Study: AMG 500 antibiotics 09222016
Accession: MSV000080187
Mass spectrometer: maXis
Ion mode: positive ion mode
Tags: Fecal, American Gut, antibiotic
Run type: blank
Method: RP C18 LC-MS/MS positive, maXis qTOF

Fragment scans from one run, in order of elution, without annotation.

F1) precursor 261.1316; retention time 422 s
215.1865:14 250.8753:4 259.0815:9 259.1125:11 261.1313:100

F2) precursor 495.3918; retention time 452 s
79.0535:2 80.9761:4 98.9845:100 116.9936:14 117.0580:1 155.0081:2 156.0179:2 183.1696:2 217.2004:2 226.1589:2 252.2695:2 267.1706:12 280.2749:2 286.1793:2 433.2016:2 435.2528:2 435.3481:1 453.3345:3 457.3376:7 457.3783:1 493.3543:1 493.4854:2

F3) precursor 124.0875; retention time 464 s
83.0614:8 124.0883:100

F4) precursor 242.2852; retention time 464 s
241.1075:5 242.2494:11 242.2867:100

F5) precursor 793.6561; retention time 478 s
83.0864:1 87.0433:3 97.1071:1 98.9865:2 115.1102:1 117.0916:2 183.1182:1 190.9092:1 217.1174:1 243.1669:1 245.2334:1 283.2658:2 284.2664:2 303.2206:1 311.2955:1 312.3025:3 412.1010:1 422.7971:1 503.3716:1 509.3831:3 790.6412:2 793.6543:100

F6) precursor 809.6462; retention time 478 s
149.1319:1 166.1271:1 184.0745:2 201.9571:1 203.1567:1 283.2646:2 311.2273:1 311.2943:3 312.2962:2 363.2859:1 366.2708:1 367.3258:1 377.2099:1 381.3378:1 387.2381:1 415.4178:1 507.8361:1 636.4510:1 805.6769:1 806.6982:2 807.6428:1 809.6481:100

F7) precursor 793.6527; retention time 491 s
284.2670:1 285.2677:1 311.2932:2 312.2968:4 313.2989:1 793.6517:100

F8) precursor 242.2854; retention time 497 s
85.1017:11 141.0770:14 141.1684:17 187.1181:12 242.2860:100

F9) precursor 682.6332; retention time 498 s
95.0859:9 109.0992:8 215.1819:11 245.2295:7 262.2520:22 268.2629:6 280.2635:29 281.2599:7 297.2710:6 298.2709:7 299.2573:7 311.2963:31 312.3032:15 316.2948:8 384.3906:9 646.6147:7 647.6165:9 664.6254:100 665.6353:28 666.6303:7 680.3721:7 682.6392:59

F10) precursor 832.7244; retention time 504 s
87.0463:2 95.0854:2 108.0877:2 109.0995:1 175.1370:3 215.1382:1 283.2304:1 283.2639:14 284.2676:3 309.2807:7 310.2781:2 311.2952:55 312.2997:15 313.3001:4 478.2479:1 550.2569:3 652.6569:3 668.6621:2 787.6478:2 830.6214:2 830.7001:4 832.7244:100

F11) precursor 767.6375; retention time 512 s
117.0923:3 283.2645:1 311.2947:100 312.2975:12 339.3286:1 765.6277:2 767.6370:34

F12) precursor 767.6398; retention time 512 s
81.0691:1 95.0853:1 108.0842:1 115.0752:2 117.0927:2 147.1177:1 167.0674:2 283.2661:3 311.2944:100 312.2965:15 339.3286:2 763.6877:1 765.6127:1 767.6389:33

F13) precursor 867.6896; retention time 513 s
98.9827:7 297.2800:8 311.2985:7 312.2960:6 431.1859:4 432.1935:4 445.2062:6 446.2089:5 447.2192:6 459.2195:11 460.2261:10 461.2307:12 462.2393:6 505.2259:10 520.2505:4 531.2381:4 533.2551:37 534.2604:10 592.2642:16 593.2740:44 594.2780:12 867.6893:100

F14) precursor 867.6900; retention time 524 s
98.9841:2 117.0897:3 175.1292:1 176.1395:1 233.1704:1 245.1613:1 255.2323:1 297.2774:4 298.2869:2 311.2919:4 312.2978:3 349.2625:1 380.2605:1 459.2264:1 460.2255:2 533.2515:2 592.2715:1 593.2697:2 863.7436:3 864.7396:2 865.7476:1 867.6902:100

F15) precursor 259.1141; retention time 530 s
199.1307:8 257.3104:12 259.1181:100

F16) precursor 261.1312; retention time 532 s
155.0890:14 199.1646:5 215.8224:17 261.1325:100

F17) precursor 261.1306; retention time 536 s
150.0742:14 261.1331:100

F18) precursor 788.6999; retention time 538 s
99.0805:3 108.0865:4 123.0777:4 136.1180:3 161.1319:4 175.1333:3 178.0962:3 187.0391:3 264.2683:4 283.2392:4 283.2642:9 309.2767:14 311.2969:27 312.2999:7 313.2968:3 399.3302:3 443.3867:3 679.6127:4 783.6096:3 784.5695:3 786.6779:7 788.7006:100

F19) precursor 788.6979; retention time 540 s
108.0890:5 135.1016:1 166.1263:1 175.1388:3 178.0852:2 283.2640:20 284.2651:3 309.2777:7 310.2848:2 311.2942:28 312.2951:3 313.2925:1 446.3567:2 469.8808:2 518.5856:2 733.7087:2 763.5931:2 783.1240:1 786.0745:2 786.2989:1 786.6705:4 788.6979:100

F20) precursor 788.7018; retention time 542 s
87.0452:2 135.1163:2 137.1256:2 175.1273:2 184.0688:2 199.1837:2 211.1540:2 267.2018:2 283.2635:12 284.2597:2 289.2988:2 309.2785:8 311.2938:21 312.2959:6 380.7847:2 449.3637:2 463.2474:2 510.3989:2 543.4937:2 603.5325:2 786.6793:5 788.7025:100

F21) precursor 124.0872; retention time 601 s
83.0604:13 124.0883:100

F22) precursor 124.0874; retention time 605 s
107.0594:3 124.0873:100

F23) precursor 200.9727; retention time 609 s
96.9064:12 114.9481:15 114.9738:15 117.0594:12 128.9527:8 132.9575:10 137.9634:21 138.9722:41 141.9368:15 149.9619:30 150.9643:15 151.9697:5 155.9794:36 156.9849:42 158.9427:9 159.9459:13 159.9723:11 177.9583:73 200.9733:100

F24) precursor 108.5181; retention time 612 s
88.0041:15 97.0103:12 99.5140:13 106.0142:27 108.5173:100

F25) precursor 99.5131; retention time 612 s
74.9361:4 79.0186:7 87.0224:5 88.0049:8 89.0044:6 97.0102:100

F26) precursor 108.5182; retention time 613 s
87.0014:31 92.9535:11 94.0155:9 95.0103:11 97.0125:54 98.0122:14 106.0159:100 107.0156:10

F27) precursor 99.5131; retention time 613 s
87.0083:12 88.0045:30 96.0108:25 97.0102:100 97.0423:4 98.0087:9

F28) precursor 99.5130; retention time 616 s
74.9371:5 77.9993:4 79.0031:4 87.0046:72 87.0779:3 88.0054:15 89.0021:6 90.9476:8 96.0105:96 97.0103:100

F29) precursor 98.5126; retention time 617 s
77.9968:9 86.0043:5 87.0052:70 87.0578:3 88.0233:9 90.0389:8 95.0110:19 95.0318:11 96.0106:100 97.0112:8

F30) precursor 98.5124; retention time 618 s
78.0013:15 86.0075:13 86.0980:4 87.0047:100 90.9442:17 95.0145:32 95.9086:7 96.0082:53

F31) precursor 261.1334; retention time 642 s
90.9484:9 115.9694:9 141.9550:11 147.0620:11 157.9623:9 167.9875:11 191.0242:11 201.1131:12 206.9252:10 224.9120:10 225.8882:10 231.9104:13 236.9099:13 237.9140:7 242.8622:6 252.9451:10 254.8540:12 255.9192:19 256.9128:7 259.1061:10 261.1306:100

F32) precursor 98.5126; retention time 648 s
86.0085:9 87.0051:100 87.1207:6 90.9478:3 91.9492:4 95.0107:10 96.0091:56

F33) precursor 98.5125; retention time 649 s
86.0067:30 87.0030:66 90.9451:7 96.0094:100

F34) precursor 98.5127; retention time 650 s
78.0004:12 82.9965:10 86.0059:27 87.0046:72 90.9512:8 95.0110:12 96.0097:100

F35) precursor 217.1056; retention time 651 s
128.9528:5 151.9342:6 152.9371:7 164.9013:3 170.0684:11 183.0239:5 187.9156:9 195.9841:12 196.0674:3 201.9355:10 217.1050:100

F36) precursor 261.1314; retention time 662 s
127.8876:13 148.9897:11 149.1335:12 153.1043:11 171.9999:6 185.0928:5 186.1228:14 193.9155:10 204.9454:14 237.9082:29 258.9520:8 261.1315:100

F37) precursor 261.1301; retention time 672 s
147.0321:14 150.9113:13 158.9104:16 215.0895:12 218.9589:5 236.9479:14 237.9437:14 253.8860:16 261.1319:100

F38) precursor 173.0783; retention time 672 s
122.0184:11 131.0141:14 131.9285:27 133.9241:5 133.9551:13 148.9776:45 149.9397:90 149.9824:12 163.9853:13 167.9560:24 167.9814:14 173.0768:100

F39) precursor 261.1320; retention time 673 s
162.9260:11 190.8687:13 190.9520:14 213.9063:7 231.8982:10 237.9465:33 238.9019:14 253.8809:16 255.9155:14 259.1200:15 261.1291:100

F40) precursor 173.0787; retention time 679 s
90.9045:9 92.9071:12 107.9528:11 116.9718:6 122.0159:13 130.9665:23 131.9276:20 139.9767:9 148.8227:4 148.9470:14 148.9761:10 149.1167:11 149.9399:100 149.9801:10 150.0107:9 151.9736:6 155.9705:8 167.9761:5 173.0802:63

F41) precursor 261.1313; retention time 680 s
133.0930:13 193.1403:8 200.8475:10 224.8967:6 231.8944:14 241.2302:5 261.1329:100

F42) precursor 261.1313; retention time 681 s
149.9868:6 188.0907:6 226.8686:9 244.2194:11 247.0459:10 254.8815:8 259.1135:14 261.1338:100

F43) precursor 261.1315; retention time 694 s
173.1018:14 176.8882:10 208.8843:8 226.8976:10 231.2410:14 259.1125:12 261.1307:100

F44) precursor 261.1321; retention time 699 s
148.9132:36 200.2060:15 242.0892:25 242.2499:25 259.1215:100 259.2379:9

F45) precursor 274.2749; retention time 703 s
88.0775:13 89.0787:4 101.0593:5 106.0843:9 123.1193:9 174.1033:7 256.2471:9 274.2768:100

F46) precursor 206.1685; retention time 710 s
149.0938:9 162.0883:9 163.1063:6 191.1418:100 192.1465:9 193.9555:5 206.1691:16

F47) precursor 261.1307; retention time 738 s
163.1434:9 244.1066:6 249.9134:6 259.1075:11 261.1294:100

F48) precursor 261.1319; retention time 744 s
175.1453:7 200.2131:11 207.1701:5 236.9602:11 259.1106:12 261.1298:100

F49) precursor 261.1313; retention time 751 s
126.0910:84 208.8714:66 226.8939:50 236.8809:100 237.9467:32 240.2710:66 259.1123:68

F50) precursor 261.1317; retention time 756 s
90.9495:9 143.0017:9 168.9231:12 208.8842:11 219.2158:5 224.8773:5 226.8970:12 231.9011:5 241.8871:8 244.8888:5 249.9127:12 254.8924:5 261.1320:100

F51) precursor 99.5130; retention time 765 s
74.9383:5 87.0050:100 87.9611:5 88.0016:10 88.0907:10 88.1152:4 89.0022:8 90.9462:19 96.0100:83 97.0095:36

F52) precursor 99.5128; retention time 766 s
78.0031:5 78.9997:11 87.0057:94 88.0049:33 90.9487:10 95.9913:12 96.0088:66 96.1151:16 97.0093:100 98.0099:16

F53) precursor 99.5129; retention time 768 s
79.0004:8 86.9359:2 87.0048:47 88.0029:43 89.0019:5 90.9497:6 92.9504:6 96.0093:55 97.0100:100 97.8644:3 98.0056:16
